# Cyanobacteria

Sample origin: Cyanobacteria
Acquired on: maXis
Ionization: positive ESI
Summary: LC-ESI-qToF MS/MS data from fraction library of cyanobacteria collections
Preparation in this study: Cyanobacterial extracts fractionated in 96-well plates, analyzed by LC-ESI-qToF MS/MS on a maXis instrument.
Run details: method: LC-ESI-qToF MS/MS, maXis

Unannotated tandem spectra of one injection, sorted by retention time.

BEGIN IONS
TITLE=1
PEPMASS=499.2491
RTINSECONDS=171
349.1841 34
393.2104 352
394.2124 75
395.2153 15
497.2392 17
499.2531 999
END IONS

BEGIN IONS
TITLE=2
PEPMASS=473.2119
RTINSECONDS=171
105.0846 72
150.0642 59
169.0589 51
177.1126 54
189.0894 53
200.0637 52
217.1155 68
226.9971 53
227.0781 56
239.8409 73
258.1121 61
259.1157 53
261.1314 709
262.1329 59
263.1403 61
275.0207 52
279.1213 58
299.0774 51
305.1613 49
305.8291 52
307.1599 49
313.2125 54
333.0667 55
340.1824 52
341.0087 65
362.9354 70
365.1544 111
379.0864 55
387.1450 61
430.1111 54
435.1151 51
441.2968 53
470.2402 157
470.9832 58
471.1986 183
473.2164 999
END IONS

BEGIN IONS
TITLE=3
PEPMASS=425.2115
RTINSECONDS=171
162.9723 55
165.0186 58
189.0401 90
195.1246 154
201.0952 56
213.0963 64
217.1035 133
223.0568 63
233.0117 68
233.9939 62
245.0978 57
250.0304 76
251.0793 57
261.1287 218
262.0207 64
262.1346 59
281.9176 63
287.1134 58
287.1505 59
291.0550 55
293.0887 56
296.7521 59
303.1416 164
305.1601 131
309.2315 59
327.2022 57
331.1664 65
335.0489 61
348.1526 64
357.1023 58
370.1549 59
378.9818 57
379.1711 122
389.1248 65
423.1992 252
425.2144 999
END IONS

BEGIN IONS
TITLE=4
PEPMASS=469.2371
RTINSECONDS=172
103.0424 77
133.0651 72
161.0953 83
187.0808 78
195.0934 72
203.0924 80
227.1452 72
229.1669 97
239.1491 134
261.1308 491
280.1695 75
287.1370 77
300.7764 78
305.1586 318
306.1602 80
322.1537 91
327.1338 78
330.1750 81
349.1847 123
350.1840 107
363.1591 75
365.1033 77
384.2062 77
387.9912 75
412.2890 103
413.2819 110
423.1986 247
430.2977 86
431.2994 149
437.2116 117
438.3213 81
453.2020 74
460.6970 78
467.1793 117
467.2256 648
469.2393 999
END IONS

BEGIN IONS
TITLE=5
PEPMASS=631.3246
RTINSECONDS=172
95.0491 65
142.1561 65
220.0121 70
289.1435 72
307.1530 68
310.1631 71
348.1117 65
353.1420 65
355.2017 85
371.1395 64
371.2276 65
393.2085 140
408.6572 65
467.2637 81
468.5335 72
481.2588 166
482.2642 78
483.2972 64
511.2476 79
513.0609 67
525.2872 999
525.4033 64
526.2901 324
526.7687 70
527.3016 122
534.2480 71
534.5700 67
545.4321 77
558.8751 70
599.3107 64
599.5515 71
610.1529 70
617.3041 99
629.1290 124
629.3800 75
631.3264 834
END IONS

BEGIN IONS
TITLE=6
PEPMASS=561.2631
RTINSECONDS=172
180.0604 63
187.0808 64
187.1216 54
188.9307 55
218.0860 52
256.1306 79
262.1335 86
282.9074 58
305.1552 69
315.1171 66
322.0934 52
324.1927 59
349.1837 599
349.2397 63
350.1948 129
365.2212 61
395.2275 62
398.6902 56
405.1249 65
411.2196 54
416.1209 54
422.1544 86
446.1802 64
453.2075 95
457.2567 55
474.3968 59
485.2090 56
487.2117 54
488.2532 52
507.7246 54
551.6913 64
553.8295 64
554.7852 62
558.2985 186
559.2529 256
561.2658 999
END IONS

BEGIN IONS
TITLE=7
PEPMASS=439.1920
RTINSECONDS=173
159.0883 63
170.0929 52
171.0660 87
177.0955 52
184.0773 52
188.0293 59
188.9473 51
190.1209 53
194.1912 55
197.1026 52
208.1504 55
216.0953 59
217.0529 67
223.0956 49
242.1239 56
248.1932 51
261.1268 119
277.0905 49
290.1258 50
300.0764 51
305.1592 418
306.1601 92
343.0404 57
343.1383 56
379.2262 50
393.2084 52
394.7112 70
395.1628 140
396.1662 94
407.2026 79
419.1982 91
420.8800 55
430.7348 50
436.2599 94
437.2151 887
439.1949 999
END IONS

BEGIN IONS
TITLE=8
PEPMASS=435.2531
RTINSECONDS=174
101.0685 32
136.0592 33
149.0594 30
156.1434 40
157.0623 31
163.9903 32
165.1339 30
175.9879 32
181.0688 32
217.1147 35
227.1027 31
233.0637 35
243.9358 33
244.0166 30
261.1304 34
262.1081 39
266.0987 38
276.9948 33
283.1745 38
305.1540 96
331.1489 37
334.1758 36
342.1125 36
349.1821 57
355.1123 32
362.6669 31
369.1454 32
376.2099 30
386.1556 40
395.1650 62
407.1708 35
426.4426 30
432.7173 49
433.1705 78
433.7388 36
435.2574 999
END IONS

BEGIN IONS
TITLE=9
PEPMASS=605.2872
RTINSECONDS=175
147.0811 45
168.1058 77
175.1020 42
176.1595 40
190.0651 48
207.1253 39
217.1147 43
222.0894 42
230.0055 48
261.1368 42
280.1067 40
329.1385 49
349.1811 110
359.1700 44
383.1817 40
393.2083 664
393.2932 41
394.1352 39
394.2140 202
395.2097 58
409.0683 53
415.2533 44
468.5644 47
481.2624 40
499.2387 82
545.2145 51
564.2328 40
566.6651 51
573.2660 61
585.3477 40
594.7395 41
601.3577 50
602.1783 39
602.3125 94
603.2812 48
605.2902 999
END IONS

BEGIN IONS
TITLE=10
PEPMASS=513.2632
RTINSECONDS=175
125.9931 52
164.0744 60
181.1009 54
204.1575 44
205.0884 49
214.0935 73
216.0750 42
224.1224 47
239.1514 76
250.1724 52
254.2205 54
261.1330 108
278.1053 43
283.1745 186
305.1577 999
312.1222 45
323.1336 53
328.0672 43
333.1548 107
337.0959 44
349.1826 149
353.0865 57
362.0684 47
393.2079 458
394.2081 61
417.6981 44
424.4478 45
467.2263 52
471.2129 43
476.7235 44
479.2187 47
483.2498 44
485.2165 86
505.4457 52
511.2494 177
513.2665 513
END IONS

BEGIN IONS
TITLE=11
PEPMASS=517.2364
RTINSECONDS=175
261.1302 17
305.1571 320
306.1604 66
307.1619 13
514.2682 20
515.2739 15
517.2422 999
END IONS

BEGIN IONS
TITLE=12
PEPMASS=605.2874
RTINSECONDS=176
305.1521 48
349.1833 152
350.1793 56
393.0853 43
393.2098 999
394.2133 193
395.2147 51
499.2502 49
593.3092 46
603.2773 68
605.2936 987
END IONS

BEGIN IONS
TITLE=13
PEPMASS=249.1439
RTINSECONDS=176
91.0513 45
103.0557 53
108.9924 45
115.0522 38
119.0578 41
121.0651 68
125.0392 38
129.0720 39
130.1567 47
143.0904 38
145.0708 41
153.0525 44
157.0502 39
159.0541 63
159.0840 54
162.0951 40
168.0468 42
169.0803 44
169.8081 36
182.0318 38
183.0103 38
189.0928 45
193.0261 39
199.0637 37
202.1216 40
206.0475 45
210.9725 38
215.0880 50
216.0902 41
217.0860 67
221.0561 38
222.0336 38
231.1089 47
232.1279 65
238.0147 37
249.1458 999
END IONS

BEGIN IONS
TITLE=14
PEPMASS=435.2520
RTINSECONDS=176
105.0697 74
107.0483 132
123.0799 85
136.0780 85
146.0647 70
159.0386 70
160.0520 77
165.0269 72
169.1010 70
176.0358 97
185.0836 95
195.1183 92
198.0627 75
220.1058 70
243.0762 88
252.9947 86
253.1213 92
257.1615 80
272.1016 80
305.1545 88
329.1501 70
331.1677 78
339.3401 70
349.1771 97
365.2758 86
371.4477 81
371.7430 78
379.2623 77
395.1721 72
413.1362 116
415.9196 83
423.1952 72
432.1980 88
433.1692 116
433.7480 74
435.2569 999
END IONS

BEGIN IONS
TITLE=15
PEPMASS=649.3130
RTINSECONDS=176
140.0694 42
151.0781 43
194.0892 42
233.0399 41
276.1515 53
286.0871 42
303.1428 45
305.0965 48
305.1573 72
322.2478 57
323.1308 43
345.1936 50
350.1894 44
363.1378 55
381.1480 50
387.0721 42
393.2097 140
393.2542 43
432.1250 72
437.2375 973
438.2419 240
439.2381 58
447.6754 47
453.2376 46
473.2507 54
496.0291 46
496.2507 43
515.0436 47
543.2755 42
570.2115 46
610.1946 47
617.2941 61
646.2188 43
647.2958 46
647.3531 53
649.3182 999
END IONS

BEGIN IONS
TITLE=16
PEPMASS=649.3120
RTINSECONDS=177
69.0859 46
152.0949 53
199.0918 45
208.1035 48
220.0602 45
230.0000 51
230.0737 47
264.1132 46
334.1803 109
337.0602 52
367.1494 48
387.1896 49
393.2110 239
393.4760 53
399.3715 57
409.7014 45
412.1661 53
413.1403 45
423.1917 57
437.2373 999
438.2397 159
449.0404 46
492.6842 47
496.0513 53
497.7236 57
499.2475 64
527.6611 52
543.2728 111
583.3336 45
598.3326 50
606.2147 49
613.8179 48
618.3000 50
623.2457 46
631.2925 49
649.3202 894
END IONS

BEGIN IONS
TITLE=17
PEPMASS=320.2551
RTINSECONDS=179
122.0708 80
130.1573 165
133.0724 79
145.0611 72
148.0894 79
159.0811 72
160.0544 98
161.0997 133
162.0952 72
162.9750 125
164.9680 72
174.0638 103
180.9825 135
186.9862 88
188.1445 72
191.1102 353
192.1060 140
201.0987 77
206.1617 90
213.0905 135
214.0888 74
215.1009 84
216.1113 103
226.0904 74
230.0482 74
233.2799 80
240.9878 130
241.0791 103
260.1669 75
261.0755 85
264.1163 79
265.8623 125
271.0758 85
289.0700 127
318.1588 80
320.2569 999
END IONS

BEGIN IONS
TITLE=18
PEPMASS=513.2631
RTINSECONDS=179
79.0723 70
144.0777 72
155.0590 66
188.1265 82
188.9232 83
198.0906 80
213.0876 68
214.0939 76
219.1371 66
239.1457 67
259.1306 79
261.1309 155
274.9226 66
277.1466 78
283.1757 113
305.1570 999
328.0858 70
339.1933 75
347.1673 101
347.2262 70
367.1671 88
393.2092 298
394.2127 91
411.1943 230
423.1868 96
447.4647 75
467.2293 207
468.2278 93
471.2344 83
481.2387 93
484.2750 68
485.2142 174
510.2780 154
511.2410 182
511.2654 104
513.2659 773
END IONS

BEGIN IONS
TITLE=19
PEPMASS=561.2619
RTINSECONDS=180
134.0959 18
140.1052 16
174.1122 17
188.1265 16
196.1243 15
216.1240 21
259.1018 18
269.1299 16
305.1554 71
306.1417 16
339.1091 17
349.1843 281
350.1868 133
382.1975 19
402.1120 16
411.2014 18
455.2260 57
456.2244 19
457.7222 16
467.2180 16
487.2881 17
503.1721 19
518.7441 26
519.2856 26
519.4832 17
519.7899 21
523.2681 26
529.2326 53
530.2424 24
536.0176 17
556.3021 16
558.3007 22
558.7545 16
559.2474 35
559.3018 17
561.2681 999
END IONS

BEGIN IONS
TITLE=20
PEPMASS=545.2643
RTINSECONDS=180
112.0740 41
217.1060 41
255.1261 46
305.1577 999
306.1602 92
327.2142 45
330.1653 46
331.2002 45
350.1820 43
384.1101 44
393.0812 41
393.2054 47
395.1671 40
411.1972 62
413.9535 40
423.1950 132
424.1987 94
425.2443 41
430.2984 43
437.2357 87
438.2419 50
488.2857 50
497.5324 44
498.5019 41
543.2786 146
545.2706 656
END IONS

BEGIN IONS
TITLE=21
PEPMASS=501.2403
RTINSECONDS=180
133.0862 41
217.0975 50
257.1188 56
261.1315 999
262.1324 130
364.2025 48
379.1630 70
382.1977 56
393.2072 94
423.1255 43
499.2509 170
501.2434 629
END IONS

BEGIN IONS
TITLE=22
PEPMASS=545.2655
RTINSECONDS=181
305.1570 750
306.1602 76
371.2242 32
423.2019 34
543.2737 57
545.2717 999
END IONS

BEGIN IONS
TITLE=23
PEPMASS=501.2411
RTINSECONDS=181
261.1308 999
262.1355 111
458.7440 40
498.2769 54
499.2522 67
501.2460 809
END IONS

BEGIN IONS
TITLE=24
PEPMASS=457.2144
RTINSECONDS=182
62.0391 54
94.0607 51
106.0767 46
147.1176 48
161.0757 58
169.1035 54
182.0586 52
188.1282 55
189.0409 46
189.0600 47
195.0081 46
205.0603 50
217.1043 614
218.1064 93
225.0964 53
247.0824 46
249.0977 45
283.1774 51
285.1689 47
302.1008 46
330.6754 48
335.1403 54
335.9286 46
338.7868 60
349.1885 136
359.1774 49
364.7018 45
410.2251 60
410.7694 46
413.1241 82
445.6609 46
449.6987 50
454.2197 93
455.2269 272
455.2637 55
457.2184 999
END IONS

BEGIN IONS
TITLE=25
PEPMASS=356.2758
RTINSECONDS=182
102.0956 82
124.1219 75
141.0177 79
145.0013 84
165.0908 79
177.0882 86
180.0504 91
181.1067 75
181.9351 72
186.0945 72
193.9257 73
209.0922 159
215.0647 77
223.1112 84
227.1119 80
241.0668 75
241.1842 82
247.0605 77
248.1533 79
257.1102 82
260.1921 77
270.1201 86
277.1809 77
281.1407 73
283.1429 72
287.1179 87
289.0735 91
299.1026 86
312.0737 79
315.1042 89
331.0446 79
337.2061 82
339.2320 101
345.1751 82
353.1978 77
356.2766 999
END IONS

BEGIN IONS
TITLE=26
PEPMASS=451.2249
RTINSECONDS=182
89.0571 42
111.0411 44
156.0717 44
196.8044 42
197.1396 47
213.1255 57
219.0960 41
229.0865 50
239.1516 45
259.1211 47
261.1272 206
262.1300 107
275.1225 47
293.1069 49
295.1922 42
304.1553 42
305.1589 107
329.6594 42
343.0857 50
352.1606 45
357.0131 51
364.1282 57
366.0978 46
375.6514 46
379.0608 48
379.1695 99
392.2454 42
398.1396 43
407.1718 54
417.0404 51
421.8699 54
442.6917 43
448.2991 78
448.7202 46
449.2171 58
451.2305 999
END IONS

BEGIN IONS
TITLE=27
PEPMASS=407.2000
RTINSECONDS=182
119.0686 61
120.0521 46
130.0437 45
136.0614 53
140.1071 50
145.1043 46
163.0339 47
188.1336 53
195.1295 89
210.0659 47
213.0889 86
213.1371 53
214.0910 50
215.0588 56
216.0258 50
217.1023 184
221.1242 46
223.0726 58
225.0899 54
226.1054 51
229.1467 54
245.1250 61
248.7900 57
256.0742 55
261.1278 112
272.9532 54
273.3018 51
290.1606 50
305.1556 49
351.6529 58
361.1530 51
390.2699 46
399.1170 47
404.2658 75
405.3185 47
407.2041 999
END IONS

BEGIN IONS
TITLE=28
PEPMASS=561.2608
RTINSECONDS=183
120.0784 58
134.0983 90
139.0844 34
177.0909 33
216.1262 59
217.1202 36
261.1346 34
276.0690 39
303.1420 47
305.0619 39
305.1519 130
306.1591 41
349.1841 356
350.1942 90
373.1911 33
411.1930 41
431.0339 34
432.4273 37
436.6917 33
455.2228 362
456.2279 100
460.2977 46
505.2833 43
512.2803 67
519.2824 54
520.2900 48
522.2252 38
523.2752 49
523.7626 54
529.2444 43
530.2507 52
544.2471 35
551.2079 34
559.2515 116
559.3110 36
561.2658 999
END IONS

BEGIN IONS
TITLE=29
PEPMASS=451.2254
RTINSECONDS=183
106.8981 37
128.1424 40
158.1020 34
171.0578 34
195.7897 34
199.1069 35
215.1348 38
217.0783 37
225.1341 37
227.1190 44
229.0987 45
237.0580 40
243.1322 40
259.1053 37
261.1324 281
262.1261 63
265.0488 36
305.1560 194
319.1335 56
322.6911 44
323.1488 34
338.7980 34
347.1227 43
349.1849 74
367.0276 40
370.7885 43
371.1258 43
379.1720 100
395.2466 37
404.8064 48
419.1973 50
438.8609 42
449.0577 40
449.1505 34
449.2759 50
451.2297 999
END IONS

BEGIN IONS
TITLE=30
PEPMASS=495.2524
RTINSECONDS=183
127.0208 44
134.0950 43
139.0727 38
170.0950 106
171.0604 59
188.1228 51
189.0492 32
215.0932 33
229.1258 33
263.1311 39
274.9163 33
285.1288 32
305.1586 335
306.1586 127
307.1613 33
326.0277 44
349.1833 94
351.1570 41
361.1877 35
382.1979 36
389.2090 37
394.2068 33
409.1782 36
415.2059 37
418.9977 33
423.1990 97
436.8913 36
446.7415 43
458.7543 37
463.2303 46
464.2339 35
467.9328 36
492.7728 35
493.1988 47
493.3914 33
495.2564 999
END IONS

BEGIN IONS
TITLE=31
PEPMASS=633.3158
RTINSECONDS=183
140.1060 123
156.1315 62
240.1256 62
251.1340 59
282.1862 67
308.1596 62
309.2399 65
350.1881 86
355.1321 62
371.2453 61
393.2086 999
394.2074 122
395.2171 74
401.6852 65
410.1488 62
415.1897 60
432.9861 60
471.2013 60
473.1904 61
479.7973 60
482.7003 60
488.2115 60
493.7952 104
496.1446 75
499.2524 78
511.2498 68
556.6970 59
558.2380 65
567.7805 59
609.1926 61
622.1188 62
622.2745 180
622.7857 164
631.1799 72
631.3199 133
633.3233 574
END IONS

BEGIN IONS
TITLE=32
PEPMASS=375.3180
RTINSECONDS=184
226.2169 49
270.2429 999
271.2449 184
373.1989 41
375.3228 296
END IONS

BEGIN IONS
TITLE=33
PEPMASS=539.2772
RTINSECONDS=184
100.0750 56
133.0863 59
135.0054 76
136.9826 72
185.0848 79
201.1666 55
207.1172 62
209.0088 55
233.0765 62
242.1304 61
249.1732 62
253.0803 55
259.1052 76
261.1786 55
283.1749 101
316.9757 64
332.1209 56
349.1846 681
350.1824 80
358.1722 78
390.2342 66
410.7413 56
455.0019 58
467.2167 61
481.7824 60
496.2719 59
497.2887 58
498.4978 66
498.7497 56
507.2628 56
507.4936 58
513.5275 58
523.1774 62
529.2760 67
537.2122 68
539.2821 999
END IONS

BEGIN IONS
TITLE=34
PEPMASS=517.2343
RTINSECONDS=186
93.0829 64
169.0881 63
189.0930 69
209.1319 57
261.1326 107
288.9214 63
305.1573 314
306.1634 87
321.1487 64
324.1368 58
349.1736 98
358.1158 63
382.2640 67
396.1649 59
411.2031 392
414.1360 69
424.1375 72
425.7988 59
436.1013 62
447.2943 96
456.1104 62
464.7484 75
468.0747 63
474.1821 63
477.6985 63
478.2859 59
479.7100 67
480.2087 63
480.7208 165
481.7519 64
485.2092 118
501.1525 64
514.2955 85
515.2382 115
515.2734 98
517.2396 999
END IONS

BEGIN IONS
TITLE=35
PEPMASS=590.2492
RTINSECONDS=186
140.1075 246
150.0913 185
168.1015 184
197.1285 88
225.1729 83
261.1258 99
270.1006 83
334.1786 215
349.1829 500
373.1910 112
393.2117 116
435.7191 86
436.2422 241
437.2461 101
467.2223 106
468.2297 98
485.2607 119
493.7846 269
494.2817 108
526.8024 84
527.3055 121
539.2551 88
547.2794 116
550.2726 119
551.3152 101
568.3177 127
573.8077 94
580.2781 98
582.3208 999
582.8219 512
583.3235 215
583.8234 130
587.2505 305
587.7455 184
588.2494 177
590.2575 206
END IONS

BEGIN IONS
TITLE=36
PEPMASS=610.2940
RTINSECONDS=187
117.8386 82
150.0931 195
188.1257 78
242.0151 81
333.1592 81
334.1815 81
350.1697 170
352.1498 85
367.1689 85
376.2035 81
437.2316 181
443.1877 138
461.1992 96
465.2470 81
476.2231 90
503.2269 94
503.7488 79
507.1803 84
509.2498 99
517.7452 523
518.2502 192
518.7438 128
520.7472 132
521.2578 88
521.7433 102
545.1839 91
558.2726 84
560.2054 88
570.7910 84
587.6629 103
594.2563 99
597.6715 82
597.9926 94
607.2804 116
608.2972 178
610.2965 999
END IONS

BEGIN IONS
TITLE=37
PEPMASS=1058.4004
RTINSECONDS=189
218.0902 69
317.1888 85
378.2986 88
397.3030 85
411.2059 74
441.0736 68
458.6646 76
491.0919 71
506.1274 76
587.7502 69
643.7512 68
675.3161 69
682.3361 100
716.2273 68
745.3174 73
756.1840 74
873.7217 71
911.7360 73
957.4677 91
960.4437 98
973.4327 137
974.4421 95
975.4727 73
978.4545 475
979.4636 210
979.5891 69
980.4694 81
981.4585 93
1010.3513 90
1011.7496 71
1040.4059 134
1045.7677 83
1053.3849 125
1053.4927 118
1054.3871 242
1058.4070 999
END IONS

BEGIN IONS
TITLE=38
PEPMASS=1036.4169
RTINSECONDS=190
938.4664 210
939.4628 174
940.4680 101
956.4737 999
957.4771 508
958.4797 191
959.4706 49
1036.4175 68
END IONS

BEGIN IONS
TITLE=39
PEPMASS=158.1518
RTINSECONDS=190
52.9276 55
98.0058 57
102.0929 112
116.0045 57
116.0592 41
116.1085 67
116.9721 46
126.0095 48
136.9947 61
137.0529 53
147.0433 49
158.1535 999
END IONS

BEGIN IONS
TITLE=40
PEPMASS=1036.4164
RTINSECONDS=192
524.7510 40
582.5241 46
608.6450 43
938.4631 258
939.4786 58
941.4590 43
954.7080 42
956.4747 999
957.4771 420
957.7109 52
958.4804 100
959.4590 64
END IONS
